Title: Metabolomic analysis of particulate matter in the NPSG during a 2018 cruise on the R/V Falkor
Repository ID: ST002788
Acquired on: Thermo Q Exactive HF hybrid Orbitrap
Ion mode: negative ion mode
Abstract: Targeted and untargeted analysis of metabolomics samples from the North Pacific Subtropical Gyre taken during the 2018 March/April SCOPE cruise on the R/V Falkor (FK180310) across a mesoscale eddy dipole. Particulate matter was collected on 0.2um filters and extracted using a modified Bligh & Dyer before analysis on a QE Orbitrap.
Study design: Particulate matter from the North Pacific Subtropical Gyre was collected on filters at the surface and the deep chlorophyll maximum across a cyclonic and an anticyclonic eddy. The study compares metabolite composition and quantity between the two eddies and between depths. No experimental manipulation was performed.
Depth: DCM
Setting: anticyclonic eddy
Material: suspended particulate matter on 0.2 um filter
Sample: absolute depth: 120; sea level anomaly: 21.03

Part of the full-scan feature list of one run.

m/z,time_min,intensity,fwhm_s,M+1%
68.013,2.14,4.2e5,7,-
65.013,2.14,3.1e5,9,-
124.051,2.14,1.8e5,8,-
257.939,2.14,1.6e5,40,-
110.035,2.14,1.5e5,8,-
166.050,2.14,1.4e5,39,-
129.055,2.15,6.4e5,156,-
60.957,2.15,2.0e5,5,-
138.066,2.15,1.8e5,5,-
97.065,2.17,4.4e5,74,-
176.843,2.17,1.3e5,9,-
113.060,2.18,2.4e5,26,-
345.156,2.18,1.9e5,63,-
107.024,2.18,1.9e5,23,-
80.916,2.18,1.3e5,26,-
195.905,2.18,1.2e5,19,-
180.957,2.18,1.2e5,15,-
359.172,2.18,1.1e5,7,-
169.050,2.18,1.1e5,19,-
144.991,2.18,1.1e5,8,-
61.004,2.20,2.0e5,14,-
281.249,2.20,1.0e5,5,-
119.034,2.21,1.8e5,41,-
200.173,2.21,1.2e5,16,-
124.998,2.23,1.4e5,5,-
215.129,2.23,1.3e5,19,-
78.918,2.23,9.7e4,6,-
231.006,2.23,8.7e4,8,-
172.976,2.23,8.7e4,11,-
61.036,2.24,3.0e5,176,-
167.087,2.24,1.6e5,14,-
141.055,2.24,9.7e4,12,-
60.870,2.26,5.6e5,5,-
132.983,2.26,3.0e5,34,-
61.027,2.26,2.3e5,12,-
357.062,2.26,1.5e5,5,-
112.984,2.27,5.1e5,23,-
151.039,2.27,1.5e5,15,-
93.000,2.27,1.3e5,7,-
72.008,2.27,9.9e4,18,-
123.044,2.27,9.7e4,11,-
169.008,2.27,9.3e4,5,-
81.045,2.29,3.9e5,16,-
163.062,2.29,2.8e5,18,-
114.019,2.29,2.1e5,42,-
148.961,2.29,1.6e5,30,-
185.045,2.29,1.4e5,6,-
134.035,2.30,3.3e5,10,-
131.035,2.30,3.2e5,6,-
209.045,2.30,2.7e5,17,-
133.051,2.30,2.0e5,9,-
113.023,2.30,8.8e4,5,-
562.874,2.34,1.2e5,13,-
118.040,2.35,3.2e5,12,-
107.043,2.35,2.8e5,14,-
186.078,2.35,1.9e5,14,-
146.071,2.35,1.6e5,6,-
198.078,2.35,1.5e5,10,-
84.990,2.37,1.1e5,17,-
61.027,2.38,3.2e5,14,-
161.045,2.38,8.7e4,16,-
227.361,2.40,2.4e5,25,-
60.957,2.41,2.5e5,11,-
60.016,2.41,2.0e5,65,-
100.039,2.41,1.6e5,5,-
393.213,2.41,1.4e5,13,-
121.065,2.41,1.2e5,7,-
60.974,2.43,1.7e5,10,-
204.124,2.43,1.2e5,7,-
344.979,2.46,1.7e5,27,-
244.985,2.46,1.6e5,6,-
80.011,2.46,1.6e5,57,-
113.023,2.46,1.1e5,8,-
157.015,2.49,1.5e5,44,-
180.957,2.49,1.5e5,12,-
293.124,2.49,1.3e5,14,-
329.161,2.49,1.3e5,13,-
105.935,2.49,1.2e5,12,-
311.169,2.50,1.9e5,23,-
215.165,2.50,1.3e5,8,-
261.135,2.50,1.1e5,6,-
114.935,2.52,5.8e5,20,-
131.035,2.52,4.2e5,4,-
171.066,2.52,3.6e5,4,-
186.078,2.52,2.9e5,6,-
147.066,2.52,2.0e5,15,-
111.055,2.52,1.6e5,15,-
336.327,2.52,1.4e5,16,-
361.187,2.52,1.1e5,8,-
117.055,2.53,1.5e5,57,-
239.092,2.53,8.4e4,9,-
260.122,2.55,1.2e5,16,-
61.005,2.56,1.9e5,17,-
343.176,2.56,1.3e5,10,-
114.935,2.58,6.7e5,5,-
60.974,2.58,1.8e5,31,-
365.182,2.59,1.5e5,13,-
244.985,2.59,1.2e5,7,-
125.035,2.61,1.8e5,33,-
249.098,2.61,1.6e5,27,-
110.035,2.61,1.6e5,22,-
124.998,2.61,9.8e4,12,-
185.118,2.62,1.7e5,23,-
71.013,2.62,1.5e5,29,-
290.133,2.62,1.5e5,27,-
72.008,2.62,1.3e5,8,-
60.870,2.64,5.6e5,10,-
99.044,2.64,4.1e5,460,-
280.983,2.64,1.1e5,7,-
205.159,2.64,1.0e5,6,-
169.086,2.65,1.7e5,10,-
227.357,2.67,2.0e5,5,-
363.166,2.67,2.0e5,35,-
60.979,2.67,1.6e5,16,-
117.928,2.67,1.3e5,15,-
87.008,2.68,7.1e5,318,-
115.075,2.68,5.3e5,17,-
261.098,2.68,1.8e5,22,-
61.009,2.68,1.7e5,16,-
119.034,2.68,1.5e5,24,-
287.150,2.68,1.2e5,15,-
407.192,2.68,9.5e4,10,-
82.040,2.70,4.1e5,5,-
405.213,2.70,1.8e5,24,-
191.092,2.70,1.8e5,18,-
387.203,2.70,1.6e5,14,-
260.122,2.70,1.5e5,13,-
105.045,2.72,3.4e5,4,-
136.051,2.72,3.2e5,13,-
61.017,2.72,2.6e5,9,-
349.187,2.72,2.0e5,16,-
96.008,2.72,1.8e5,89,-
118.040,2.72,1.8e5,9,-
130.040,2.72,1.7e5,5,-
138.066,2.72,1.6e5,15,-
95.024,2.72,1.5e5,14,-
138.019,2.72,1.4e5,5,-
209.045,2.72,1.0e5,7,-
227.362,2.73,2.1e5,26,-
313.166,2.73,1.1e5,14,-
225.113,2.73,1.1e5,22,-
105.959,2.75,5.2e5,252,-
280.983,2.75,1.4e5,18,-
214.070,2.78,6.2e5,43,-
114.019,2.78,1.9e5,23,-
130.063,2.78,1.8e5,22,-
293.125,2.78,1.5e5,20,-
345.156,2.78,1.5e5,21,-
231.124,2.78,1.2e5,9,-
123.044,2.78,1.2e5,13,-
325.185,2.79,1.6e5,23,-
124.998,2.79,1.5e5,39,-
180.957,2.79,1.5e5,47,-
121.065,2.79,1.4e5,10,-
283.119,2.81,1.5e5,10,-
147.066,2.81,1.3e5,15,-
121.028,2.82,2.9e5,32,-
111.044,2.82,1.6e5,46,-
301.166,2.82,1.6e5,31,-
60.947,2.84,3.7e5,57,-
199.133,2.84,1.8e5,49,-
111.055,2.84,1.4e5,6,-
166.050,2.84,1.1e5,9,-
219.175,2.85,3.0e5,28,-
373.187,2.85,1.9e5,58,-
60.016,2.85,1.8e5,61,-
137.940,2.85,1.3e5,10,-
125.060,2.85,1.0e5,6,-
172.957,2.87,6.7e5,160,-
61.027,2.87,2.7e5,55,-
239.140,2.87,1.7e5,49,-
80.916,2.87,1.3e5,16,-
206.075,2.87,1.2e5,16,-
99.019,2.87,1.1e5,5,-
148.961,2.87,1.0e5,13,-
214.153,2.87,1.0e5,6,-
140.009,2.87,9.8e4,10,-
183.066,2.87,9.5e4,6,-
116.933,2.88,4.3e5,56,-
131.035,2.88,1.4e5,16,-
357.192,2.88,1.3e5,13,-
189.040,2.88,1.0e5,17,-
186.113,2.90,2.7e5,38,-
130.040,2.90,2.2e5,14,-
118.040,2.90,2.2e5,9,-
213.113,2.90,1.2e5,15,-
331.140,2.91,2.0e5,36,-
285.135,2.91,1.7e5,12,-
215.165,2.91,1.5e5,16,-
357.062,2.91,1.1e5,8,-
72.008,2.93,1.2e5,6,-
60.957,2.96,3.4e5,52,-
61.002,2.97,4.5e5,5,-
359.171,2.97,1.7e5,25,-
138.019,2.97,1.3e5,36,-
114.019,2.97,1.3e5,13,-
141.055,2.97,1.0e5,9,-
82.029,2.99,3.8e5,12,-
60.974,2.99,2.2e5,25,-
186.078,2.99,1.8e5,11,-
189.113,2.99,1.1e5,8,-
169.050,2.99,8.6e4,7,-
197.081,3.00,1.3e5,7,-
183.102,3.00,1.0e5,9,-
123.901,3.02,3.0e5,52,-
389.182,3.02,1.6e5,55,-
93.045,3.02,1.6e5,14,-
105.935,3.02,1.1e5,25,-
158.007,3.02,1.0e5,15,-
139.075,3.02,1.0e5,6,-
101.034,3.03,2.0e5,106,-
151.039,3.03,1.5e5,16,-
125.899,3.03,1.3e5,25,-
247.082,3.05,1.1e5,14,-
245.139,3.06,2.0e5,28,-
281.249,3.06,1.2e5,11,-
161.045,3.06,1.1e5,17,-
196.910,3.08,4.5e5,13,-
137.035,3.08,3.2e5,10,-
227.356,3.08,2.2e5,61,-
122.060,3.08,1.2e5,23,-
293.161,3.08,1.0e5,5,-
137.940,3.08,1.0e5,14,-
115.075,3.10,5.0e5,14,-
60.869,3.11,4.8e5,10,-
126.904,3.11,2.5e5,14,-
61.009,3.11,1.8e5,19,-
203.056,3.11,1.4e5,22,-
112.998,3.11,1.3e5,6,-
117.928,3.13,1.5e5,18,-
363.166,3.14,1.7e5,85,-
261.098,3.14,1.5e5,38,-
260.122,3.14,1.2e5,9,-
113.023,3.14,9.1e4,6,-
347.171,3.16,3.3e5,34,-
198.923,3.16,2.4e5,13,-
277.166,3.16,1.6e5,57,-
169.069,3.16,1.5e5,7,-
403.198,3.16,1.5e5,10,-
365.182,3.16,1.2e5,14,-
205.108,3.16,1.1e5,8,-
283.119,3.16,1.0e5,14,-
135.970,3.17,6.0e5,421,-
61.027,3.17,3.0e5,28,-
244.985,3.17,1.6e5,20,-
84.990,3.17,1.4e5,7,-
115.075,3.19,6.0e5,176,-
61.017,3.19,4.6e5,7,-
60.976,3.19,1.7e5,9,-
344.979,3.19,1.3e5,16,-
61.036,3.20,2.7e5,27,-
299.114,3.20,1.3e5,8,-
321.155,3.22,1.5e5,15,-
319.140,3.23,1.7e5,35,-
151.039,3.23,1.2e5,7,-
329.161,3.25,2.0e5,46,-
136.051,3.25,1.4e5,15,-
107.024,3.25,1.4e5,11,-
280.983,3.26,1.7e5,12,-
191.092,3.26,1.6e5,30,-
105.045,3.28,2.6e5,13,-
130.040,3.28,2.3e5,5,-
80.011,3.28,1.6e5,111,-
336.328,3.28,1.4e5,35,-
132.056,3.29,5.6e5,9,-
131.035,3.29,2.0e5,6,-
153.091,3.29,1.4e5,6,-
169.069,3.29,1.2e5,5,-
166.050,3.29,1.1e5,8,-
186.078,3.29,8.3e4,7,-
260.122,3.31,1.4e5,8,-
147.066,3.31,9.7e4,6,-
61.010,3.32,1.8e5,19,-
199.134,3.32,1.4e5,36,-
78.918,3.34,1.4e5,4,-
231.124,3.34,1.2e5,8,-
243.124,3.35,4.8e5,242,-
60.973,3.35,1.3e5,8,-
293.161,3.35,1.3e5,10,-
114.935,3.37,3.9e5,4,-
359.171,3.37,1.9e5,7,-
325.185,3.37,1.2e5,19,-
119.034,3.40,1.7e5,5,-
287.150,3.41,1.3e5,31,-
203.056,3.41,1.3e5,10,-
285.135,3.43,1.8e5,30,-
194.076,3.44,3.7e5,18,-
61.002,3.44,2.5e5,6,-
336.328,3.44,1.6e5,30,-
403.198,3.44,1.0e5,14,-
299.114,3.47,1.3e5,16,-
447.224,3.47,1.2e5,8,-
114.935,3.49,5.2e5,8,-
119.034,3.49,2.0e5,37,-
215.165,3.49,1.4e5,10,-
293.161,3.49,1.3e5,5,-
206.075,3.51,1.2e5,9,-
280.983,3.52,1.4e5,31,-
72.008,3.52,9.8e4,12,-
132.056,3.54,6.1e5,4,-
120.056,3.54,3.7e5,5,-
131.035,3.54,2.9e5,3,-
105.045,3.54,2.6e5,5,-
345.156,3.54,1.9e5,75,-
281.249,3.54,1.3e5,7,-
183.102,3.54,1.2e5,6,-
231.124,3.54,1.2e5,7,-
163.062,3.55,2.5e5,6,-
227.349,3.55,2.5e5,91,-
61.009,3.55,1.6e5,25,-
61.010,3.55,1.6e5,29,-
114.935,3.57,6.8e5,24,-
139.031,3.57,6.5e5,19,-
60.957,3.57,2.6e5,10,-
105.935,3.60,9.6e4,19,-
249.098,3.61,2.3e5,46,-
185.118,3.61,1.6e5,68,-
389.182,3.61,1.4e5,10,-
259.082,3.61,9.4e4,15,-
186.006,3.63,2.1e5,14,-
361.188,3.63,1.5e5,10,-
82.029,3.64,4.7e5,5,-
110.975,3.64,2.9e5,16,-
60.980,3.64,2.0e5,17,-
125.034,3.64,1.6e5,9,-
72.992,3.64,1.1e5,8,-
189.040,3.66,8.1e4,11,-
101.023,3.67,3.6e5,9,-
344.979,3.67,1.3e5,10,-
60.957,3.69,2.8e5,14,-
128.034,3.69,1.5e5,55,-
329.161,3.69,1.5e5,15,-
205.159,3.69,1.3e5,9,-
317.124,3.69,9.8e4,6,-
60.974,3.70,2.1e5,49,-
80.916,3.70,1.2e5,8,-
153.091,3.70,9.2e4,14,-
61.009,3.72,1.7e5,19,-
117.055,3.72,1.4e5,58,-
151.039,3.72,1.3e5,6,-
231.124,3.72,1.2e5,11,-
290.133,3.75,1.3e5,34,-
61.027,3.76,3.5e5,24,-
137.035,3.76,1.1e5,14,-
169.050,3.78,1.0e5,8,-
100.039,3.79,1.3e5,15,-
447.224,3.79,8.8e4,7,-
134.046,3.81,4.9e5,32,-
61.018,3.81,2.6e5,4,-
138.019,3.81,1.9e5,11,-
96.984,3.81,1.3e5,7,-
197.082,3.81,9.5e4,11,-
214.080,3.81,8.7e4,8,-
261.098,3.82,1.7e5,15,-
299.114,3.82,1.6e5,14,-
61.005,3.82,1.4e5,14,-
117.928,3.82,8.1e4,7,-
311.169,3.84,1.8e5,17,-
111.044,3.84,1.6e5,23,-
325.185,3.84,1.3e5,14,-
389.182,3.84,1.2e5,18,-
82.953,3.85,5.7e5,10,-
261.135,3.85,2.0e5,11,-
301.166,3.85,1.5e5,69,-
247.082,3.85,1.3e5,36,-
562.874,3.85,1.2e5,7,-
283.119,3.85,1.2e5,15,-
72.008,3.85,1.1e5,15,-
199.061,3.85,8.8e4,7,-
60.869,3.87,6.9e5,5,-
84.950,3.87,1.9e5,14,-
137.044,3.87,1.6e5,16,-
405.213,3.87,1.6e5,56,-
225.113,3.87,1.3e5,16,-
116.927,3.88,6.6e5,48,-
82.040,3.88,6.3e5,7,-
68.013,3.88,5.3e5,8,-
136.051,3.88,4.1e5,16,-
105.045,3.88,4.1e5,8,-
148.051,3.88,4.0e5,11,-
122.035,3.88,4.0e5,10,-
121.051,3.88,3.8e5,13,-
186.078,3.88,3.7e5,8,-
163.062,3.88,3.7e5,10,-
81.045,3.88,3.5e5,16,-
107.043,3.88,3.3e5,13,-
130.040,3.88,3.3e5,12,-
131.035,3.88,3.2e5,6,-
118.040,3.88,3.0e5,23,-
171.066,3.88,3.0e5,11,-
111.055,3.88,2.8e5,9,-
107.024,3.88,2.8e5,21,-
60.957,3.88,2.7e5,19,-
95.024,3.88,2.4e5,22,-
147.066,3.88,2.2e5,15,-
125.035,3.88,2.0e5,5,-
198.078,3.88,1.7e5,9,-
90.009,3.88,1.5e5,8,-
144.056,3.88,1.1e5,5,-
191.092,3.88,1.1e5,5,-
